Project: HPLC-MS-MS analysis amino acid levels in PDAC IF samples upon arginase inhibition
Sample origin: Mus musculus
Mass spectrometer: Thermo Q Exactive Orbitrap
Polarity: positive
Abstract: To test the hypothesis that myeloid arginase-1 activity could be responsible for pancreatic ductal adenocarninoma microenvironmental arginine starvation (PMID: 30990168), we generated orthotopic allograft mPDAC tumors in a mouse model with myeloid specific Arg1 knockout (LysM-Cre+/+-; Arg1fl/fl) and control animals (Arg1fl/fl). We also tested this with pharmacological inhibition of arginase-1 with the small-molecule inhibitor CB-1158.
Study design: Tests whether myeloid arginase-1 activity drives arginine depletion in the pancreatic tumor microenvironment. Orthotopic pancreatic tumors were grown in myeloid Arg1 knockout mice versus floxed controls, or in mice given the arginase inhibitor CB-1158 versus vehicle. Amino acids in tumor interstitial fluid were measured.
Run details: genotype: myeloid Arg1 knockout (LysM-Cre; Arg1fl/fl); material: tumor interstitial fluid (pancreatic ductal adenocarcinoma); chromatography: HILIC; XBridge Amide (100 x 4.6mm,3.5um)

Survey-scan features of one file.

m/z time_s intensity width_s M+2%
176.8752 463 6.7e4 13 -
398.1631 463 6.6e4 7 -
186.0757 463 6.1e4 19 -
61.0105 463 5.4e4 7 -
334.0818 463 5.0e4 10 -
259.0599 463 4.3e4 16 -
165.0508 465 7.0e5 30 -
177.1368 465 5.4e5 14 -
199.0388 465 3.3e5 30 -
94.9296 465 2.6e5 20 -
332.3013 465 2.1e5 7 -
364.2445 465 1.8e5 9 -
196.9521 465 1.7e5 23 -
181.0943 465 1.7e5 10 -
151.0551 465 1.3e5 9 -
200.9964 465 1.3e5 30 -
260.0440 465 1.3e5 17 -
138.1052 465 1.2e5 16 -
214.0003 465 1.0e5 6 -
218.0334 465 9.8e4 24 -
248.0261 465 9.6e4 12 -
283.9282 465 8.5e4 7 -
80.9930 465 8.0e4 38 -
270.9823 465 7.8e4 16 -
122.9452 465 7.6e4 17 -
150.0793 465 6.4e4 9 -
282.0387 465 6.2e4 6 -
185.0920 465 5.4e4 20 -
108.0808 465 5.3e4 9 -
202.9690 466 4.3e5 18 -
199.0010 466 3.9e5 30 -
138.9381 466 3.3e5 18 -
117.4899 466 2.1e5 16 -
157.0391 466 1.9e5 11 -
278.9552 466 1.5e5 18 -
261.1804 466 1.1e5 6 -
152.9748 466 9.5e4 28 -
211.9937 466 9.1e4 11 -
120.1031 466 8.0e4 35 -
96.9276 466 6.8e4 11 -
98.9749 466 5.5e4 16 -
277.1044 466 4.7e4 13 -
176.1482 467 3.8e5 11 -
222.0709 467 3.4e5 10 -
182.0577 467 3.0e5 10 -
78.9556 467 2.6e5 20 -
240.1088 467 2.5e5 10 -
238.0449 467 2.4e5 8 -
216.0539 467 2.3e5 10 -
207.9979 467 1.9e5 10 -
176.1512 467 1.9e5 9 -
234.9169 467 1.7e5 11 -
160.9011 467 1.6e5 18 -
298.0564 467 1.2e5 8 -
223.9719 467 1.1e5 7 -
191.1752 467 1.1e5 6 -
192.0240 467 1.1e5 8 -
118.6851 467 1.1e5 13 -
224.1126 467 9.8e4 20 -
219.1224 467 7.8e4 53 -
239.1486 467 5.7e4 23 -
176.2196 467 4.8e4 10 -
204.1117 469 5.1e5 7 -
237.9785 469 2.7e5 23 -
178.1432 469 2.3e5 13 -
118.6868 469 2.1e5 7 -
324.0814 469 2.0e5 6 -
205.9612 469 1.9e5 10 -
144.9273 469 1.7e5 20 -
117.4916 469 1.4e5 8 -
122.9643 469 1.2e5 21 -
308.1074 469 1.2e5 7 -
343.1834 469 1.2e5 6 -
62.9819 469 6.7e4 14 -
206.0273 469 6.6e4 10 -
82.0263 469 5.9e4 24 -
224.0876 469 4.6e4 26 -
74.0964 470 4.3e5 99 -
77.0910 470 4.2e5 7 -
189.9874 470 3.5e5 8 -
183.0052 470 3.0e5 7 -
205.1206 470 2.7e5 11 -
222.1830 470 1.7e5 7 -
174.0136 470 1.7e5 6 -
85.0275 470 1.4e5 6 -
189.0867 470 1.4e5 10 -
240.0653 470 1.2e5 24 -
268.0199 470 1.1e5 9 -
152.0705 470 1.1e5 19 -
407.2379 470 1.0e5 6 -
65.0192 470 9.3e4 44 -
300.9460 470 7.3e4 11 -
220.9413 470 6.1e4 14 -
89.0708 470 4.1e4 19 -
247.2012 472 6.9e5 8 -
252.0460 472 3.8e5 7 -
236.0717 472 3.1e5 7 -
257.9925 472 2.2e5 8 -
167.0315 472 1.8e5 7 -
144.0960 472 1.3e5 9 -
104.0926 472 9.9e4 14 -
91.0519 472 3.9e4 11 -
307.2223 473 5.8e5 9 -
184.0377 473 3.1e5 9 -
104.0772 473 1.4e5 21 -
206.0772 473 1.3e5 54 -
227.0426 473 5.8e4 8 -
280.0486 473 5.8e4 8 -
123.0440 474 6.9e5 11 -
178.0238 474 6.7e5 9 -
162.0499 474 5.6e5 7 -
207.2063 474 3.0e5 7 -
193.9977 474 2.5e5 7 -
194.1124 474 1.7e5 11 -
173.0814 474 1.4e5 10 -
183.0780 474 1.2e5 13 -
160.0366 474 1.1e5 7 -
411.1171 474 1.1e5 11 -
60.0808 474 8.4e4 10 -
74.0236 474 7.9e4 10 -
80.0493 474 7.8e4 43 -
130.0673 476 5.5e5 11 -
148.1137 476 4.6e5 20 -
147.0440 476 3.7e5 9 -
127.0759 476 3.2e5 10 -
119.0489 476 2.8e5 11 -
310.9739 476 2.2e5 7 -
295.0001 476 2.1e5 7 -
168.0639 476 2.0e5 9 -
176.0106 476 1.5e5 7 -
326.9474 476 1.0e5 7 -
376.3411 476 4.3e4 9 -
126.0150 477 6.4e5 11 -
435.9883 477 2.4e5 10 -
196.1078 477 2.2e5 7 -
420.0144 477 1.8e5 6 -
316.1193 477 8.8e4 6 -
200.1644 477 5.1e4 9 -
141.0656 479 7.0e5 10 -
118.0827 479 5.0e5 7 -
165.9762 479 4.8e5 17 -
168.0435 479 3.4e5 11 -
246.0216 479 3.3e5 14 -
61.0286 479 2.2e5 118 -
198.0871 479 2.0e5 9 -
165.1264 479 1.5e5 17 -
204.9951 479 9.6e4 10 -
499.1429 479 9.5e4 10 -
119.0928 479 7.4e4 9 -
251.1102 479 7.2e4 6 -
126.0115 480 3.9e5 13 -
330.0095 480 2.6e5 11 -
416.0027 480 2.4e5 13 -
144.0481 480 1.9e5 10 -
368.1148 480 1.4e5 10 -
76.0878 480 1.1e5 13 -
113.0707 480 9.1e4 13 -
273.0182 482 6.8e5 14 -
80.9636 482 2.2e5 11 -
270.0097 482 2.0e5 8 -
126.6837 482 1.8e5 11 -
257.1162 482 1.7e5 8 -
395.0237 482 1.2e5 5 -
264.1333 482 1.2e5 10 -
184.0749 482 1.1e5 16 -
96.0806 482 8.5e4 10 -
275.0140 482 7.8e4 10 -
288.9837 482 7.6e4 7 -
133.0608 483 4.3e5 8 -
261.1440 483 3.2e5 10 -
295.1282 483 1.9e5 10 -
185.0589 483 1.8e5 14 -
144.0452 483 1.5e5 11 -
447.3458 483 1.2e5 10 -
130.0219 483 1.1e5 8 -
272.1254 483 1.0e5 8 -
62.7580 483 7.2e4 7 -
189.0301 484 6.1e5 16 -
116.0635 484 3.8e5 9 -
288.9918 484 2.5e5 14 -
164.9810 484 2.1e5 14 -
186.0541 484 1.7e5 8 -
165.9729 484 1.6e5 20 -
62.0602 484 1.1e5 21 -
75.0566 484 9.8e4 21 -
126.0053 486 6.3e5 11 -
126.0367 486 5.2e5 13 -
157.0969 486 5.0e5 14 -
149.9995 486 4.0e5 17 -
497.1275 486 2.6e5 9 -
183.0432 486 1.2e5 8 -
415.0083 486 1.2e5 6 -
64.9689 486 6.2e4 11 -
366.0987 487 1.4e5 9 -
332.2207 487 1.2e5 16 -
74.0721 487 1.0e5 11 -
60.0808 487 7.2e4 16 -
376.3409 487 4.5e4 19 -
121.0872 489 5.4e5 13 -
104.0947 489 5.0e5 11 -
